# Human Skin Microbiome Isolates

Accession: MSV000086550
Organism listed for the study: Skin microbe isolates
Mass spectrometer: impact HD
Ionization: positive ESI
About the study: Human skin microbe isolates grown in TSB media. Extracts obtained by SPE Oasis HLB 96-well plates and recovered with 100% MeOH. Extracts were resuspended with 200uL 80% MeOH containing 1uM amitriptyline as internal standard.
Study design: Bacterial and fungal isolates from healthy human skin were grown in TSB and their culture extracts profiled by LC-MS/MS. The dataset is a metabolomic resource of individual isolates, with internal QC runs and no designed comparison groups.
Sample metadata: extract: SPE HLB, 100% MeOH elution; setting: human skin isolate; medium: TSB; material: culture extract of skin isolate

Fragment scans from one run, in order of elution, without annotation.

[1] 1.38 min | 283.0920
#m/z (Th)	Intensity
130.9719	100.0
148.9858	83.7
191.0018	52.6
166.9991	32.7
209.0119	17.1
98.9428	13.8
164.9579	8.9
112.9575	8.6
116.9556	5.7
131.9740	5.6

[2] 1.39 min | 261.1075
#m/z (Th)	Intensity
107.0168	100.0
136.0476	60.6
154.0477	34.8
155.0549	29.3
113.0391	17.1
70.0262	16.9
119.0184	13.3
130.9731	11.2
148.9853	9.9
120.0501	9.7

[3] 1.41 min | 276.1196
#m/z (Th)	Intensity
120.0502	100.0
231.0957	18.8
84.0085	16.9
186.0697	9.9
121.0536	8.0
103.0210	4.4
98.9420	4.3
117.0382	3.5
91.0202	2.7
129.0421	2.6

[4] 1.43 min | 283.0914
#m/z (Th)	Intensity
130.9720	100.0
148.9851	62.3
191.0005	49.5
166.9979	29.2
209.0127	13.3
98.9407	11.6
112.9592	6.8
110.0383	6.5
164.9587	5.4
150.0639	4.1

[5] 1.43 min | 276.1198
#m/z (Th)	Intensity
120.0504	100.0
231.0948	17.7
84.0085	14.2
186.0666	10.2
117.0389	7.7
191.0638	7.5
103.0207	6.4
121.0536	6.4
98.9420	5.8
259.0931	4.6

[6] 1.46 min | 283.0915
#m/z (Th)	Intensity
130.9727	100.0
148.9862	69.7
191.0001	46.3
166.9982	25.7
209.0137	24.1
98.9419	16.1
112.9607	9.1
164.9594	8.0
167.0956	5.0
110.0401	4.4

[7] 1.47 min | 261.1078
#m/z (Th)	Intensity
107.0168	100.0
136.0473	76.2
154.0481	37.5
155.0549	24.4
98.0266	16.1
113.0394	14.8
119.0188	13.8
70.0265	12.7
91.0196	11.1
188.0845	8.9

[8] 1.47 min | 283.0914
#m/z (Th)	Intensity
130.9724	100.0
148.9849	76.3
190.9998	42.4
166.9968	34.9
209.0151	26.0
112.9588	17.0
98.9413	14.3
164.9608	10.0
130.0376	7.4
110.0412	7.0

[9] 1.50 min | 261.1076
#m/z (Th)	Intensity
107.0168	100.0
136.0477	86.6
154.0474	42.7
155.0552	24.3
113.0393	15.3
98.0262	15.1
70.0266	14.7
119.0185	14.3
91.0193	11.3
261.1082	9.8

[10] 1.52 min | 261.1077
#m/z (Th)	Intensity
107.0169	100.0
136.0475	76.9
154.0476	43.8
155.0550	20.9
113.0395	15.5
119.0190	13.2
70.0265	12.8
98.0263	12.4
91.0194	9.4
261.1078	7.7

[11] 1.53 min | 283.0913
#m/z (Th)	Intensity
130.9728	100.0
148.9855	59.4
191.0000	36.0
166.9972	23.7
209.0146	17.1
112.9606	16.4
164.9604	10.2
116.9557	9.2
98.9420	8.5
110.0390	6.9

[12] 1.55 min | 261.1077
#m/z (Th)	Intensity
107.0169	100.0
136.0474	75.1
154.0480	37.6
155.0557	26.8
113.0397	17.9
119.0190	15.4
98.0261	13.3
70.0256	12.2
261.1068	8.7
188.0835	8.6

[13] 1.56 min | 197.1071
#m/z (Th)	Intensity
154.0471	100.0
124.0824	50.3
70.0263	43.3
197.1072	40.0
169.1086	37.8
153.0391	17.5
98.0260	17.3
141.1115	17.1
100.0420	16.8
72.0421	10.1

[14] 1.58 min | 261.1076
#m/z (Th)	Intensity
107.0169	100.0
136.0472	80.2
154.0476	40.7
155.0550	25.5
113.0397	16.1
119.0183	15.1
91.0195	12.7
98.0261	12.6
70.0265	11.5
261.1077	8.4

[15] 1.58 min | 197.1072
#m/z (Th)	Intensity
154.0476	100.0
124.0823	48.6
70.0266	43.1
197.1068	41.4
169.1091	26.5
98.0263	25.3
153.0399	14.4
141.1105	13.6
100.0421	12.8
72.0422	11.5

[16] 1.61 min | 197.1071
#m/z (Th)	Intensity
154.0477	100.0
124.0822	44.2
70.0263	41.2
197.1069	35.4
169.1091	28.5
98.0260	24.4
141.1114	15.0
153.0396	14.7
72.0426	11.5
100.0421	10.6

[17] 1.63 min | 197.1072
#m/z (Th)	Intensity
154.0476	100.0
70.0261	42.4
124.0822	41.0
197.1069	32.6
169.1095	29.5
98.0261	24.8
153.0398	13.8
72.0424	13.0
141.1108	12.8
100.0426	8.9

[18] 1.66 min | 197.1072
#m/z (Th)	Intensity
154.0476	100.0
70.0263	54.0
124.0825	50.5
197.1070	37.1
169.1091	31.9
98.0259	24.6
153.0391	18.7
72.0425	13.9
141.1106	11.8
100.0418	10.4

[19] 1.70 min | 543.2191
#m/z (Th)	Intensity
283.0908	100.0
284.0943	22.7
335.0804	11.8
363.0728	6.4
317.0732	5.6
280.0831	4.4
261.1073	4.3
148.9842	3.9
244.1152	3.6
133.0299	3.5

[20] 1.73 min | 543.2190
#m/z (Th)	Intensity
283.0909	100.0
284.0929	17.7
335.0813	12.5
280.0833	7.7
317.0694	6.0
120.0500	5.5
363.0738	4.6
530.2323	4.2
351.0073	3.8
261.1081	3.6

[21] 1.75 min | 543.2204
#m/z (Th)	Intensity
283.0906	100.0
284.0941	19.4
335.0799	15.1
317.0696	6.2
120.0482	5.1
148.9874	5.0
363.0762	4.7
433.2150	4.7
244.1133	4.6
359.0767	4.2

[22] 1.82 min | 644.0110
#m/z (Th)	Intensity
644.0078	100.0
377.0891	10.3
317.0669	8.6
191.0003	6.9
402.1891	6.1
622.0328	5.9
197.1118	5.8
359.0837	5.5
335.0767	5.2
192.0041	4.6

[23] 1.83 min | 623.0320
#m/z (Th)	Intensity
540.0037	100.0
623.0314	93.4
477.9844	37.1
558.0141	31.1
393.9635	21.0
455.9823	20.1
475.9893	18.3
413.9698	13.9
415.9649	12.8
331.9420	10.1

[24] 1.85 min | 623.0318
#m/z (Th)	Intensity
540.0034	100.0
623.0315	92.8
477.9848	35.3
558.0145	34.1
393.9628	22.3
475.9890	20.8
455.9826	17.6
415.9650	13.5
331.9421	12.6
413.9711	12.3

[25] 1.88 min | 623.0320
#m/z (Th)	Intensity
540.0039	100.0
623.0312	94.1
477.9852	41.9
558.0150	35.4
475.9891	24.7
393.9631	22.0
455.9810	20.4
413.9691	14.8
415.9651	13.8
331.9424	11.4

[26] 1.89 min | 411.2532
#m/z (Th)	Intensity
213.1030	100.0
116.0389	22.4
214.1060	14.3
70.0253	9.2
171.1230	9.2
72.0434	7.1
197.1069	4.1
319.0851	3.6
207.0506	3.4
296.1082	3.3

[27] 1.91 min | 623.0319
#m/z (Th)	Intensity
540.0039	100.0
623.0317	89.9
477.9854	38.3
558.0142	32.9
393.9631	21.1
475.9899	20.5
455.9821	19.5
415.9658	15.3
413.9700	14.6
331.9424	11.9

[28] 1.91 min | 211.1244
#m/z (Th)	Intensity
154.0478	100.0
70.0271	73.6
211.1230	70.8
138.1006	60.2
183.1272	32.4
98.0267	31.0
114.0602	28.2
122.9931	27.6
134.9945	20.8
155.1285	17.8

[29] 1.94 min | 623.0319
#m/z (Th)	Intensity
540.0038	100.0
623.0315	88.4
477.9856	38.9
558.0150	34.5
475.9894	22.3
393.9619	21.3
455.9824	18.9
413.9709	14.9
415.9654	12.7
331.9426	10.9

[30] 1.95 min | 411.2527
#m/z (Th)	Intensity
213.1036	100.0
116.0401	26.9
214.1057	14.1
171.1244	13.6
70.0259	9.4
197.1053	6.6
130.9722	6.0
72.0413	5.7
183.1256	5.4
211.1227	4.9

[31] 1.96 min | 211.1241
#m/z (Th)	Intensity
154.0478	100.0
211.1225	59.1
122.9928	50.2
138.1000	46.7
70.0260	37.9
98.0259	36.1
183.1268	28.4
114.0601	26.4
86.0606	26.0
104.9790	21.2

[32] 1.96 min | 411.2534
#m/z (Th)	Intensity
213.1035	100.0
171.1245	19.8
116.0397	17.5
214.1074	15.9
70.0260	14.0
197.1059	9.7
110.0399	7.3
148.9834	4.5
199.1233	4.4
207.0533	3.9

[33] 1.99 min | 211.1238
#m/z (Th)	Intensity
154.0482	100.0
211.1238	82.8
138.1007	72.6
70.0265	70.9
98.0265	39.4
114.0592	37.6
111.9964	34.6
122.9928	34.6
92.9855	21.9
134.9955	21.7

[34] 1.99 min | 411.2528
#m/z (Th)	Intensity
213.1032	100.0
116.0391	20.3
70.0252	14.4
214.1070	8.1
171.1251	5.9
211.1233	5.2
130.9711	4.6
197.1026	4.1
167.0037	3.9
187.0634	3.7

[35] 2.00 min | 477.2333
#m/z (Th)	Intensity
229.1361	100.0
151.0362	48.9
157.0717	46.0
214.0337	28.5
150.0292	28.2
249.0723	27.2
168.0413	26.8
70.0266	18.2
183.1281	17.3
185.0681	13.7

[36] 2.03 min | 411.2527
#m/z (Th)	Intensity
213.1035	100.0
116.0396	16.9
214.1065	14.0
171.1252	10.3
70.0252	8.1
72.0407	4.7
136.0473	3.7
211.1224	3.6
183.1262	3.3
148.9839	2.5

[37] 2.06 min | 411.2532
#m/z (Th)	Intensity
213.1029	100.0
116.0394	20.0
171.1257	10.4
214.1081	9.9
70.0259	9.7
72.0424	4.1
130.9713	3.1
199.1190	2.6
136.0488	2.4
207.0538	2.1

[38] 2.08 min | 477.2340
#m/z (Th)	Intensity
229.1361	100.0
150.0276	43.0
151.0365	38.0
168.0412	26.0
214.0335	25.9
249.0734	19.9
157.0704	19.6
230.1418	15.6
130.9717	10.4
185.0697	8.3

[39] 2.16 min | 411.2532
#m/z (Th)	Intensity
213.1034	100.0
116.0396	17.7
214.1066	12.2
171.1242	11.7
70.0264	9.6
72.0415	4.9
117.0431	2.3
199.1229	2.3

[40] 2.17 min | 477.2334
#m/z (Th)	Intensity
229.1367	100.0
151.0364	48.9
157.0712	42.2
214.0339	37.8
150.0286	37.0
168.0425	30.5
249.0734	22.2
230.1382	22.2
70.0272	13.9
183.1261	7.5

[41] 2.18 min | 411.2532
#m/z (Th)	Intensity
213.1032	100.0
116.0395	18.7
70.0263	15.0
214.1062	11.9
171.1254	11.9
72.0428	6.2

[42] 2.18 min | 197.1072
#m/z (Th)	Intensity
154.0478	100.0
197.1071	50.6
124.0822	49.6
70.0264	29.4
98.0260	24.8
141.1119	23.4
169.1103	20.5
153.0389	15.7
132.9291	11.7
124.9883	9.6

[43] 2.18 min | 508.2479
#m/z (Th)	Intensity
110.0396	100.0
227.0954	52.2
508.2493	41.0
391.2006	32.0
419.1981	20.3
86.0607	9.1
209.0824	8.8
392.2036	7.0
437.2053	7.0
228.0971	6.9

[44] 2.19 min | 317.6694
#m/z (Th)	Intensity
136.0479	100.0
129.0734	97.7
244.1121	60.5
227.0860	39.5
300.1570	35.8
130.0211	32.0
147.0501	31.2
119.0185	25.7
70.0263	24.1
84.0447	23.4

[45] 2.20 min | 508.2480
#m/z (Th)	Intensity
110.0393	100.0
227.0951	41.0
508.2476	37.0
391.2003	25.9
419.1964	15.6
86.0608	10.1
209.0836	8.7
392.2038	7.8
111.0417	6.2
420.2012	5.4

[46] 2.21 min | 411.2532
#m/z (Th)	Intensity
213.1033	100.0
116.0393	19.4
214.1064	13.8
70.0260	12.2
171.1251	10.3
72.0418	4.6
199.1232	2.5

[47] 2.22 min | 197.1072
#m/z (Th)	Intensity
154.0471	100.0
124.0824	54.9
197.1067	36.5
98.0259	35.6
70.0263	34.6
169.1085	21.9
72.0416	19.5
150.9409	17.8
141.1110	15.7
153.0394	13.8

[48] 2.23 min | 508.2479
#m/z (Th)	Intensity
110.0397	100.0
227.0954	59.3
508.2468	48.1
391.2009	34.4
419.1964	18.1
209.0830	13.2
392.2017	9.7
86.0612	8.4
156.0500	6.8
228.0996	6.6

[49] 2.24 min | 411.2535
#m/z (Th)	Intensity
213.1035	100.0
116.0393	18.9
214.1068	15.6
171.1250	11.5
70.0263	9.1
72.0427	4.0

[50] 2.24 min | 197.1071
#m/z (Th)	Intensity
154.0479	100.0
197.1074	50.5
70.0260	42.5
169.1104	40.9
124.0827	39.8
141.1102	28.0
98.0259	27.4
132.9295	18.8
98.9413	12.0
150.9414	11.7

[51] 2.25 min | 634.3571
#m/z (Th)	Intensity
244.1121	100.0
341.1710	25.8
147.0493	20.9
391.2248	19.7
129.0734	16.9
245.1148	13.6
634.3555	11.8
292.1519	10.8
244.1482	10.2
256.1513	9.9

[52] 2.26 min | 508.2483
#m/z (Th)	Intensity
110.0395	100.0
227.0951	52.0
508.2478	44.9
391.2010	33.5
419.1966	18.8
209.0834	11.8
86.0600	9.2
392.2038	8.9
111.0419	8.7
228.0976	8.3

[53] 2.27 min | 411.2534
#m/z (Th)	Intensity
213.1038	100.0
116.0395	19.3
214.1064	11.0
70.0270	11.0
171.1245	10.4
72.0430	5.2
199.1223	2.3

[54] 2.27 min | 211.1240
#m/z (Th)	Intensity
154.0483	100.0
211.1231	67.6
138.0999	59.8
98.0257	56.9
70.0264	51.2
114.0597	45.5
183.1266	38.3
122.9939	37.8
134.9941	34.3
86.0611	31.2

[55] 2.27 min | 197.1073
#m/z (Th)	Intensity
154.0482	100.0
124.0820	38.8
197.1064	30.6
70.0256	26.4
98.0261	23.7
153.0402	18.9
169.1098	18.1
132.9294	17.1
141.1101	12.9
150.9404	12.3

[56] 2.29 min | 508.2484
#m/z (Th)	Intensity
110.0395	100.0
227.0954	50.0
508.2474	36.3
391.2004	27.4
419.1955	16.5
86.0610	9.7
209.0828	8.2
111.0415	7.6
392.2039	7.5
156.0514	6.4

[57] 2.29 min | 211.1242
#m/z (Th)	Intensity
211.1241	100.0
154.0476	94.9
138.0997	72.2
70.0263	66.6
98.0267	49.5
114.0599	39.1
183.1276	38.7
155.1284	33.1
104.9807	19.9
122.9940	19.6

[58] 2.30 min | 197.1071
#m/z (Th)	Intensity
154.0475	100.0
70.0267	38.1
124.0828	31.0
169.1098	28.3
197.1075	25.8
98.0256	19.2
153.0400	16.2
132.9306	15.9
72.0423	11.5
124.9895	9.7

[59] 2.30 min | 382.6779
#m/z (Th)	Intensity
244.1478	100.0
167.0568	49.6
286.1617	44.5
217.1143	36.9
195.0546	35.1
183.1269	32.7
147.0863	32.2
196.0397	30.2
70.0262	21.1
129.0729	19.5

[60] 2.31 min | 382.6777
#m/z (Th)	Intensity
244.1477	100.0
167.0573	53.4
195.0548	40.2
196.0386	40.0
217.1137	39.9
183.1265	35.9
147.0862	28.8
286.1614	28.8
129.0729	23.9
70.0264	23.3
